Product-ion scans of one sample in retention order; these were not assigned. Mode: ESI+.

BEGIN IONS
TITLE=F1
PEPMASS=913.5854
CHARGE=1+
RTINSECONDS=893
65.887 4
126.142 3
140.076 4
217.767 20
303.320 6
751.528 32
913.584 100
END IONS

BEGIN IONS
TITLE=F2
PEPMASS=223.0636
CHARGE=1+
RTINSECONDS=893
56.965 16
73.047 11
91.058 13
131.001 35
149.012 100
164.919 10
167.022 26
211.886 10
END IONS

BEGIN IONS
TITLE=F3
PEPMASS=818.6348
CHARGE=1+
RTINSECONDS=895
57.071 15
59.929 4
74.097 100
92.905 4
165.985 5
216.888 33
259.252 5
284.236 4
303.325 10
END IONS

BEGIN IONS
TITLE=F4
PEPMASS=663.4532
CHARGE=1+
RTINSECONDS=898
57.071 23
146.054 5
185.909 4
203.897 4
327.078 34
383.141 45
439.202 59
495.266 100
551.328 38
607.391 8
659.205 4
END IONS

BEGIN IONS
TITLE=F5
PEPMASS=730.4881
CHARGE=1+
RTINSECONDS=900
74.097 100
147.186 11
183.162 77
185.159 15
292.226 5
297.243 5
303.339 6
END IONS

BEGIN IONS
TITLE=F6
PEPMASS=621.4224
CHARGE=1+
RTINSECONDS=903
74.097 100
147.186 10
183.162 49
185.159 13
219.980 5
END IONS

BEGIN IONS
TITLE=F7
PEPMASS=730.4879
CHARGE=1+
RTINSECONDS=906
74.097 100
147.186 14
183.162 80
185.159 19
292.227 5
END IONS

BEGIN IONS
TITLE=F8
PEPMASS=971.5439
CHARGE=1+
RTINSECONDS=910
347.094 5
405.135 9
495.285 5
497.306 5
657.344 16
659.362 25
913.390 6
913.586 100
END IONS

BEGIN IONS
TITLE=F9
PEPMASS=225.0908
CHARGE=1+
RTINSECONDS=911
183.080 19
188.958 4
225.091 100
END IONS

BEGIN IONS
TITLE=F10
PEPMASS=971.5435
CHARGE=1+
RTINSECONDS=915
85.029 5
303.312 5
405.135 6
495.289 6
497.304 8
657.345 11
659.363 24
751.525 6
913.584 100
END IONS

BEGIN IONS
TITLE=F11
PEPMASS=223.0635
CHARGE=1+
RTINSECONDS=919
56.965 16
70.976 10
73.047 14
91.058 14
100.991 10
131.002 41
149.012 100
167.022 29
170.138 10
172.028 14
174.166 9
END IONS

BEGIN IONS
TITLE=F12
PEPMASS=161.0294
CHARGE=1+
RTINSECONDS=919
78.931 6
85.014 6
103.024 18
105.003 6
115.024 4
118.967 5
119.957 7
121.035 11
131.019 7
133.035 100
133.065 34
151.045 41
151.941 7
156.051 4
161.029 63
END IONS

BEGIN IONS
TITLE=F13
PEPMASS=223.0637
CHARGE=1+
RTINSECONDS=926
56.965 24
56.968 4
60.070 5
73.047 7
91.057 6
100.991 10
131.001 40
149.012 100
167.023 23
223.067 6
END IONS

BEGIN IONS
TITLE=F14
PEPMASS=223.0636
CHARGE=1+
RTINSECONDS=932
56.966 14
73.047 6
91.058 7
98.976 7
100.992 7
112.992 7
131.001 49
149.012 100
167.022 34
172.028 7
207.033 6
END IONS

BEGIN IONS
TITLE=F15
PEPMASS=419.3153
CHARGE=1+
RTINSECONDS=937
57.070 41
71.086 100
85.102 50
129.949 7
149.023 82
194.865 7
218.004 32
303.335 14
370.345 7
END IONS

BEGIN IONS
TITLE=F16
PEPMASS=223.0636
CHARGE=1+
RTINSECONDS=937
56.965 18
73.048 8
91.058 6
112.991 8
114.153 4
131.002 47
149.012 100
167.023 30
172.029 9
209.010 4
END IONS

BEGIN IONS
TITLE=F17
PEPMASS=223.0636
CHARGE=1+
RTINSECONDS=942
56.966 16
57.071 5
73.047 8
91.058 7
98.976 5
100.991 6
112.991 5
131.002 42
149.012 100
167.022 27
169.941 5
172.027 5
207.033 6
209.011 5
223.066 7
END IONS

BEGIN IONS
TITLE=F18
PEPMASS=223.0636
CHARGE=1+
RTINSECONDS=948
56.965 19
73.047 6
80.914 4
91.058 9
112.991 6
131.002 42
149.012 100
153.045 4
162.063 5
167.023 31
172.028 6
207.032 6
209.012 11
223.066 10
END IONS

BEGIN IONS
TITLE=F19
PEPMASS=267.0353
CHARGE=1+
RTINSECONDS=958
73.047 100
91.058 79
221.985 14
225.042 8
227.023 10
229.002 42
240.947 11
251.004 9
252.984 23
253.957 8
265.022 21
267.034 21
END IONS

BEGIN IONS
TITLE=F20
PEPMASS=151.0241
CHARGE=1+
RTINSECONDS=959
81.070 28
95.086 49
109.065 35
123.081 34
151.024 100
END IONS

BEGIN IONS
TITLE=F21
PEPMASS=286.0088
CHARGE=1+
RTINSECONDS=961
58.929 8
160.210 9
175.799 9
269.975 58
270.977 9
271.977 93
273.954 12
284.030 21
286.010 100
END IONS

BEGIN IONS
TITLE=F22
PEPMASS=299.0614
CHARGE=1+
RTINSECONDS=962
68.934 5
68.939 6
73.047 8
79.924 6
91.058 10
95.109 6
104.124 5
268.997 8
283.029 13
285.027 19
299.062 100
END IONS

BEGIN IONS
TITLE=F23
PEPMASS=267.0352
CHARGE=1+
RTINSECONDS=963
73.047 100
91.058 84
114.073 5
211.027 6
225.042 5
227.023 11
229.001 32
247.012 5
248.988 4
251.004 7
252.983 25
265.019 22
267.035 18
END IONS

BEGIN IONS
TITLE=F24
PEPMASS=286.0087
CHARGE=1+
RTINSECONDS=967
178.850 9
185.159 11
211.075 10
224.238 12
227.975 11
269.975 47
271.977 100
284.034 11
286.010 65
END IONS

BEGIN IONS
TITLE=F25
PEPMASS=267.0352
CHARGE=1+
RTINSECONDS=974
73.047 100
91.058 89
114.074 5
211.027 7
225.042 6
227.022 11
229.001 41
247.012 6
248.990 5
251.003 8
252.983 28
265.019 24
267.035 21
END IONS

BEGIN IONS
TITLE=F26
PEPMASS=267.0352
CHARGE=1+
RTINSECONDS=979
73.047 100
91.058 88
114.073 5
211.027 7
225.043 7
227.022 11
229.001 35
247.013 6
248.989 5
251.004 8
252.983 30
265.019 24
267.035 22
END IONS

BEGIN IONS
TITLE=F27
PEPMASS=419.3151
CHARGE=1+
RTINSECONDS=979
57.071 45
71.086 100
85.102 50
149.023 85
236.263 4
303.333 6
306.828 5
END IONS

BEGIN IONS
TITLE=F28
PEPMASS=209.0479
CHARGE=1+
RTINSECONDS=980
76.037 18
125.082 30
192.980 32
207.032 27
209.048 100
END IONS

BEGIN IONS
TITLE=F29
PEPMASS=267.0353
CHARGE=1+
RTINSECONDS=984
73.047 100
91.058 85
211.027 7
225.042 6
227.022 12
229.001 36
247.012 5
248.989 5
251.005 7
252.983 25
265.020 19
267.035 20
END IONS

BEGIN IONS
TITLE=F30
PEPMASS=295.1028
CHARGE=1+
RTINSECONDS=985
73.047 28
87.017 6
91.058 29
225.043 17
265.018 11
266.999 40
281.050 14
283.030 100
END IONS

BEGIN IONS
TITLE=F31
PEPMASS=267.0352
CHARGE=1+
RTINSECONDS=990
73.047 100
91.058 86
114.073 5
211.026 6
225.043 5
227.022 11
229.001 37
247.012 5
251.004 9
252.983 24
265.020 23
267.035 22
END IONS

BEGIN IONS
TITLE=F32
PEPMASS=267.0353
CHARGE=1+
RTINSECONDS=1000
73.047 100
91.058 88
114.073 4
211.027 6
225.043 6
227.022 11
229.001 36
247.014 6
248.987 5
251.004 8
252.983 27
265.020 21
267.035 21
END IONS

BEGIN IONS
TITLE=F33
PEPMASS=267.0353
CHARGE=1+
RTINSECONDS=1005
73.047 100
91.058 98
114.074 5
211.026 7
225.042 6
227.022 11
229.002 40
247.012 7
248.989 4
251.005 8
252.983 28
265.020 24
267.035 25
END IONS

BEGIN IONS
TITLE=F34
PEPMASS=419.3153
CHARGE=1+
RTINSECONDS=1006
57.071 48
71.086 100
85.102 45
149.023 92
218.005 22
300.154 4
303.334 7
END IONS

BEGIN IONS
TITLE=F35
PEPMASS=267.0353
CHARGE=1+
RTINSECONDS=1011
73.047 100
91.058 86
114.074 4
211.026 5
218.012 6
225.042 5
227.022 10
229.002 36
247.013 5
248.989 4
251.005 9
252.983 27
265.019 22
267.035 21
END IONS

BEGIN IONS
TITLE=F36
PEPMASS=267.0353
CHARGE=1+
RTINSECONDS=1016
73.047 100
91.058 84
211.027 6
225.043 6
227.022 12
229.002 40
247.013 5
248.988 5
251.004 9
252.983 23
265.020 25
267.035 22
END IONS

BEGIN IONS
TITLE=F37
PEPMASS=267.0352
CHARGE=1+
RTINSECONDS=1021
73.047 100
91.058 91
211.027 5
219.782 4
225.043 5
227.022 11
229.001 36
247.012 5
248.990 5
251.005 8
252.983 25
265.019 23
267.035 23
END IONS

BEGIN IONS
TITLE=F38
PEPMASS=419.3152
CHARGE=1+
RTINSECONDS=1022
57.071 52
71.086 100
74.097 10
85.102 47
137.969 5
149.023 97
224.239 5
END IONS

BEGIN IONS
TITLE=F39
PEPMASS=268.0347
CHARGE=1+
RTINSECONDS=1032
71.005 13
71.010 8
73.047 100
74.047 31
74.051 14
91.058 93
92.056 23
114.073 5
212.027 6
218.744 14
226.042 8
227.022 5
228.023 8
229.001 16
230.002 37
241.946 5
248.013 8
249.988 5
252.005 13
253.983 35
266.019 32
268.036 25
END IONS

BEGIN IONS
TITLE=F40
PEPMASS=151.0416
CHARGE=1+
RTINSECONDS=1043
75.027 29
75.044 23
81.070 32
93.055 22
100.936 34
109.065 40
109.101 40
151.042 100
END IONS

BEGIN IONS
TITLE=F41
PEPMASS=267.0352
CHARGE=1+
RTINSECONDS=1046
73.047 100
91.058 83
114.073 4
211.027 6
225.042 6
227.022 10
229.001 34
247.012 5
248.988 5
251.004 8
252.983 23
265.020 22
267.035 22
END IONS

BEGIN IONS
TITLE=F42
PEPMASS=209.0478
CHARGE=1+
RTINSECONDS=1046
57.071 18
73.047 28
108.056 13
111.067 33
125.082 52
154.817 13
192.982 17
207.034 25
209.047 100
END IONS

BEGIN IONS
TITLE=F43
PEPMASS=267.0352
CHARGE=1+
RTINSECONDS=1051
73.047 100
91.058 87
114.073 4
211.027 7
225.042 6
227.022 11
229.001 36
247.012 5
248.987 5
251.005 8
252.983 29
265.020 24
267.035 23
END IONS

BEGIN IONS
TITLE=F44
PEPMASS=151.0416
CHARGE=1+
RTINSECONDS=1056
67.054 53
69.030 43
73.048 82
81.071 69
93.055 54
95.086 86
100.936 75
102.986 48
109.064 56
109.102 75
123.081 50
151.041 100
END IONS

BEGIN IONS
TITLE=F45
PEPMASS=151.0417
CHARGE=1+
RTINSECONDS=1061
73.048 49
75.044 44
81.071 43
83.014 37
91.057 27
93.055 44
95.086 39
100.936 57
105.070 43
109.065 52
109.102 36
123.081 31
151.042 100
END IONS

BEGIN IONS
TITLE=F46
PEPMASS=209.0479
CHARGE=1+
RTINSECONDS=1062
111.067 49
125.082 48
167.094 14
191.830 13
192.982 26
193.017 19
207.034 35
209.048 100
END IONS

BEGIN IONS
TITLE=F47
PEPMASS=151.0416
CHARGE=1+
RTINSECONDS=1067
73.047 63
75.044 42
93.055 56
95.086 100
100.936 96
105.070 53
109.065 47
109.102 70
123.080 64
151.041 81
END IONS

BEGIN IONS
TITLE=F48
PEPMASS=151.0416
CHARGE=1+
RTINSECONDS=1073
67.055 35
73.047 56
75.044 37
91.058 65
93.055 48
95.086 66
100.936 65
105.070 47
109.065 39
151.042 100
END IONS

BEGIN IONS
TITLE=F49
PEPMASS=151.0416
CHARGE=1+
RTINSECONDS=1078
55.076 35
67.055 58
73.047 35
95.086 100
100.936 96
109.065 40
151.041 57
END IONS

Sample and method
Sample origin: Synechococcus elongatus
MS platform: Q Exactive HF
Preparation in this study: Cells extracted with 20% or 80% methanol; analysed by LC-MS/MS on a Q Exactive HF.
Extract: 80% methanol
Strain: PCC 7942
Genotype: wild type
Title: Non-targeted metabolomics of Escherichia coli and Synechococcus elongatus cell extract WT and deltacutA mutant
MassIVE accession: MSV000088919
